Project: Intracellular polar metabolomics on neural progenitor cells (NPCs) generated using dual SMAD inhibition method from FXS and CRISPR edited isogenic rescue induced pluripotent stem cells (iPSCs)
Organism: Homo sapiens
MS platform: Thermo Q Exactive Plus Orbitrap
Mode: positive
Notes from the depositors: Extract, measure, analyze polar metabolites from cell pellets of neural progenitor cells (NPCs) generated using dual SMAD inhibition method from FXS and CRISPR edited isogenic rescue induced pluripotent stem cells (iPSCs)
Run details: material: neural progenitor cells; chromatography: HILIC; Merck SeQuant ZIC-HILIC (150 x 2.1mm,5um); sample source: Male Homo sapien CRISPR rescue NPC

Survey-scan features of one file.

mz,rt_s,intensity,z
117.066,373,5.9e4,-
87.044,373,5.9e4,-
147.092,373,5.4e4,-
128.954,374,2.2e5,-
141.051,374,8.6e4,-
158.027,374,8.4e4,-
103.123,374,6.6e4,-
187.108,376,5.2e5,-
151.096,376,1.4e5,-
159.076,376,1.0e5,-
146.027,376,8.9e4,-
302.123,376,7.0e4,-
174.038,377,1.8e5,-
132.066,377,7.5e4,-
220.133,377,7.5e4,-
146.129,377,6.3e4,-
280.186,377,6.3e4,-
129.055,377,5.8e4,-
112.087,379,6.4e5,-
107.061,379,4.9e5,-
98.072,379,4.3e5,-
139.086,379,3.4e5,-
167.154,379,3.0e5,-
202.180,379,2.9e5,-
170.081,379,2.2e5,-
140.082,379,2.2e5,-
198.123,379,1.9e5,-
184.181,379,1.8e5,-
156.113,379,1.8e5,-
175.144,379,1.6e5,-
101.071,379,1.6e5,-
155.154,379,1.6e5,-
135.092,379,1.4e5,-
169.133,379,1.3e5,-
108.068,379,1.2e5,-
160.133,379,1.1e5,-
277.104,379,1.1e5,-
130.106,379,1.1e5,-
156.077,379,1.1e5,-
453.209,379,9.6e4,-
520.508,379,9.1e4,-
142.122,379,8.3e4,-
160.181,379,8.2e4,-
147.055,379,6.7e4,-
188.176,379,6.4e4,-
144.927,379,6.3e4,-
179.154,379,6.2e4,-
253.147,379,6.0e4,-
340.376,379,5.5e4,-
139.098,379,5.5e4,-
167.101,379,4.9e4,-
195.123,380,2.7e5,-
118.082,380,2.0e5,-
122.071,380,2.0e5,-
143.118,380,1.3e5,-
277.199,380,1.2e5,-
128.082,380,8.0e4,-
218.128,380,7.8e4,-
194.048,382,4.8e5,-
133.097,382,2.2e5,-
118.134,382,1.0e5,-
313.175,382,5.6e4,-
244.079,383,4.6e5,-
73.077,383,3.7e5,-
183.113,383,2.3e5,-
118.090,383,2.0e5,-
416.373,383,1.2e5,-
210.112,383,1.1e5,-
118.099,383,9.3e4,-
233.149,383,7.2e4,-
119.086,383,6.9e4,-
87.100,383,6.5e4,-
365.207,383,6.4e4,-
147.092,383,6.1e4,-
221.074,383,6.0e4,-
497.235,383,5.1e4,-
128.107,383,5.1e4,-
81.045,384,6.7e5,-
170.092,384,2.5e5,-
151.086,384,2.3e5,-
190.143,384,1.0e5,-
185.165,384,8.7e4,-
213.159,384,8.0e4,-
254.102,384,7.2e4,-
177.095,384,6.9e4,-
200.139,384,6.7e4,-
146.137,384,5.2e4,-
195.113,386,4.7e5,-
197.128,386,2.9e5,-
193.097,386,2.1e5,-
188.054,386,1.8e5,-
116.107,386,1.8e5,-
121.076,386,1.4e5,-
129.139,386,1.1e5,-
238.086,386,9.6e4,-
169.072,386,9.4e4,-
158.165,386,9.1e4,-
341.181,386,7.3e4,-
278.123,386,6.7e4,-
429.245,386,6.4e4,-
405.199,386,5.8e4,-
213.123,387,5.6e5,-
257.124,387,1.2e5,-
112.095,387,8.5e4,-
114.128,387,7.9e4,-
154.053,387,7.5e4,-
164.128,387,7.4e4,-
186.160,387,5.7e4,-
194.084,389,4.4e5,-
113.071,389,3.7e5,-
162.050,389,3.5e5,-
158.129,389,3.1e5,-
198.079,389,2.8e5,-
217.118,389,2.4e5,-
130.086,389,2.3e5,-
125.107,389,1.7e5,-
407.159,389,1.1e5,-
226.107,389,1.0e5,-
196.064,389,1.0e5,-
116.118,389,7.8e4,-
288.203,389,6.5e4,-
167.118,390,1.5e5,-
184.144,390,1.0e5,-
106.100,390,7.2e4,-
234.133,390,6.5e4,-
227.102,390,6.5e4,-
207.124,390,5.0e4,-
209.128,390,4.8e4,-
310.176,392,1.7e5,-
182.165,392,1.5e5,-
362.101,392,1.2e5,-
156.149,392,8.2e4,-
197.092,392,8.1e4,-
161.071,392,6.2e4,-
284.098,393,5.9e5,1
114.103,393,4.3e5,-
155.081,393,2.6e5,-
138.066,393,1.3e5,-
208.133,393,1.0e5,-
122.096,393,7.6e4,-
203.103,393,7.0e4,-
82.066,393,6.0e4,-
250.093,394,6.1e5,-
97.076,394,5.8e5,-
118.075,394,3.1e5,-
231.134,394,2.4e5,-
192.113,394,2.0e5,-
230.140,394,1.9e5,-
428.275,394,1.1e5,-
127.106,394,1.0e5,-
131.081,394,9.7e4,-
147.055,394,7.6e4,-
215.103,394,7.2e4,-
117.139,394,6.6e4,-
103.087,394,6.0e4,-
144.113,396,3.6e5,-
293.170,396,1.3e5,-
247.128,396,1.2e5,-
154.086,396,1.2e5,-
206.129,396,8.8e4,-
202.155,396,6.8e4,-
154.134,397,6.4e5,1
322.054,397,2.9e5,-
79.042,397,2.0e5,-
365.105,397,1.3e5,-
128.090,397,1.2e5,-
116.064,399,6.5e5,-
116.083,399,4.5e5,-
116.030,399,4.1e5,-
354.168,399,3.3e5,-
80.050,399,3.0e5,-
130.123,399,2.5e5,-
449.169,399,2.1e5,-
210.123,399,1.4e5,-
152.070,399,1.3e5,-
154.053,399,1.3e5,-
345.224,399,1.1e5,-
190.097,399,1.1e5,-
204.179,399,1.0e5,-
71.061,399,9.5e4,-
161.128,399,9.5e4,-
196.144,399,9.3e4,-
174.102,399,8.6e4,-
192.138,399,8.3e4,-
163.112,399,6.8e4,-
116.112,400,4.1e5,-
378.132,400,3.0e5,1
125.082,400,1.3e5,-
185.128,400,1.2e5,-
760.584,400,1.1e5,-
380.111,400,8.7e4,-
245.113,400,7.3e4,-
332.331,400,6.4e4,-
160.034,402,5.2e5,-
138.052,402,4.0e5,-
255.155,402,2.4e5,-
384.143,402,1.6e5,-
310.107,402,1.5e5,-
371.122,402,9.2e4,-
208.108,402,8.9e4,-
